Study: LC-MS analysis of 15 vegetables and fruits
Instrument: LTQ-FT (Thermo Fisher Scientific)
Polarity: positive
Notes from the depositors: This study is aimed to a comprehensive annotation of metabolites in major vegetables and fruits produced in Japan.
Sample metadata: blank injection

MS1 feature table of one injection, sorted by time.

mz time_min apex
463.131 101.14 3.4e3
716.204 101.19 8.0e3
409.166 101.19 7.3e3
380.947 101.19 5.8e3
704.460 101.19 5.7e3
536.274 101.19 5.6e3
757.236 101.19 4.4e3
849.060 101.19 4.4e3
483.409 101.19 4.0e3
667.132 101.19 4.0e3
632.350 101.19 3.9e3
253.086 101.22 8.3e3
441.901 101.22 7.4e3
616.845 101.22 7.0e3
707.171 101.22 6.4e3
789.094 101.22 6.3e3
484.276 101.22 5.8e3
920.605 101.22 5.6e3
408.369 101.22 5.6e3
496.422 101.22 4.9e3
355.070 101.22 4.8e3
593.159 101.22 4.7e3
510.292 101.22 4.6e3
454.265 101.22 3.8e3
327.677 101.22 3.3e3
642.209 101.22 3.2e3
280.263 101.26 8.2e3
671.170 101.26 8.2e3
966.116 101.26 7.6e3
519.139 101.26 7.3e3
673.639 101.26 6.9e3
669.603 101.26 6.6e3
560.757 101.26 5.5e3
674.060 101.26 5.1e3
688.574 101.26 5.0e3
267.268 101.26 4.7e3
844.082 101.26 4.5e3
597.458 101.26 4.0e3
561.631 101.26 3.2e3
611.950 101.30 7.3e3
678.295 101.30 5.8e3
519.210 101.30 5.1e3
1112.742 101.30 4.9e3
343.267 101.30 4.8e3
1129.404 101.30 4.2e3
450.504 101.30 4.1e3
297.242 101.30 4.1e3
688.185 101.30 4.0e3
1118.861 101.30 4.0e3
706.585 101.33 7.1e3
920.564 101.33 5.2e3
1004.247 101.33 4.5e3
611.777 101.33 4.4e3
673.009 101.33 3.9e3
731.251 101.33 3.8e3
754.926 101.33 3.7e3
470.260 101.33 3.3e3
398.233 101.37 4.5e3
350.327 101.37 4.0e3
329.288 101.37 3.8e3
409.159 101.40 7.6e3
436.306 101.40 7.1e3
502.150 101.40 6.9e3
356.366 101.40 4.7e3
498.292 101.40 4.1e3
502.140 101.44 7.8e3
380.934 101.44 6.8e3
688.574 101.44 6.7e3
720.564 101.44 5.1e3
675.536 101.44 4.7e3
341.251 101.44 4.2e3
407.279 101.44 3.7e3
1036.880 101.44 3.6e3
475.317 101.44 3.5e3
542.261 101.48 6.0e3
939.855 101.48 6.0e3
249.206 101.48 5.3e3
674.595 101.48 5.0e3
658.572 101.48 4.6e3
642.630 101.48 4.2e3
281.248 101.48 4.0e3
656.580 101.48 3.5e3
671.124 101.48 3.1e3
441.883 101.51 8.1e3
667.585 101.51 7.0e3
410.239 101.51 4.3e3
356.359 101.51 3.9e3
429.341 101.51 3.9e3
424.255 101.51 3.4e3
568.333 101.51 3.3e3
552.338 101.55 7.9e3
484.400 101.55 7.2e3
401.291 101.55 4.9e3
430.317 101.55 3.9e3
675.557 101.55 3.4e3
736.434 101.59 7.0e3
528.246 101.59 6.8e3
409.134 101.59 6.7e3
789.029 101.59 5.6e3
345.282 101.59 5.3e3
440.268 101.59 5.1e3
957.123 101.59 4.9e3
355.303 101.59 4.6e3
667.563 101.59 3.8e3
380.920 101.62 7.4e3
713.576 101.62 6.4e3
328.275 101.62 5.6e3
581.272 101.62 4.4e3
616.479 101.62 3.9e3
283.282 101.62 3.5e3
614.464 101.62 3.2e3
669.604 101.66 7.5e3
955.867 101.66 4.2e3
666.624 101.66 3.7e3
816.586 101.69 7.8e3
540.448 101.69 7.7e3
509.405 101.69 6.4e3
837.209 101.69 5.8e3
965.825 101.69 5.6e3
677.444 101.69 4.6e3
581.385 101.69 4.5e3
639.536 101.69 3.8e3
412.254 101.69 3.7e3
667.514 101.69 3.6e3
512.307 101.69 3.3e3
565.568 101.69 3.3e3
552.318 101.69 3.1e3
409.145 101.73 7.5e3
736.447 101.73 7.2e3
674.595 101.73 5.1e3
644.511 101.73 4.1e3
392.288 101.73 3.2e3
849.745 101.77 6.1e3
920.547 101.77 5.2e3
1327.154 101.77 4.2e3
638.590 101.77 3.5e3
253.086 101.80 7.8e3
954.864 101.80 7.7e3
671.545 101.80 7.4e3
609.531 101.80 7.0e3
249.206 101.80 5.9e3
1269.167 101.80 4.9e3
470.260 101.80 4.0e3
409.137 101.84 8.1e3
391.284 101.84 7.5e3
465.379 101.84 7.3e3
789.040 101.84 7.2e3
1004.215 101.84 4.8e3
1013.864 101.84 4.6e3
673.849 101.84 3.5e3
496.421 101.88 7.5e3
655.553 101.88 6.8e3
1343.875 101.88 6.6e3
1348.910 101.88 5.9e3
695.445 101.88 5.0e3
641.554 101.88 4.5e3
356.345 101.88 4.0e3
494.296 101.88 3.9e3
406.243 101.88 3.5e3
562.307 101.88 3.5e3
356.353 101.88 3.4e3
698.631 101.88 3.3e3
701.576 101.88 3.3e3
789.055 101.91 7.4e3
441.876 101.91 7.3e3
380.928 101.91 6.5e3
421.352 101.91 5.6e3
1112.738 101.91 5.6e3
614.388 101.91 4.0e3
646.598 101.91 3.5e3
685.528 101.91 3.2e3
745.538 101.95 7.0e3
747.863 101.95 6.4e3
502.127 101.95 5.9e3
669.615 101.95 5.8e3
920.531 101.95 5.4e3
249.206 101.95 4.9e3
611.084 101.95 4.1e3
315.622 101.95 3.6e3
740.624 101.95 3.2e3
560.321 101.99 7.4e3
644.571 101.99 5.1e3
653.528 101.99 4.7e3
198.185 101.99 4.6e3
598.541 101.99 4.0e3
345.282 101.99 4.0e3
300.290 102.02 6.9e3
1268.162 102.02 5.2e3
713.578 102.02 5.0e3
480.490 102.02 3.8e3
630.495 102.02 3.6e3
651.631 102.06 7.3e3
267.268 102.06 6.8e3
671.620 102.06 6.6e3
441.854 102.06 6.1e3
966.824 102.06 5.9e3
647.423 102.06 5.1e3
482.260 102.06 5.0e3
726.488 102.06 4.8e3
537.536 102.06 4.8e3
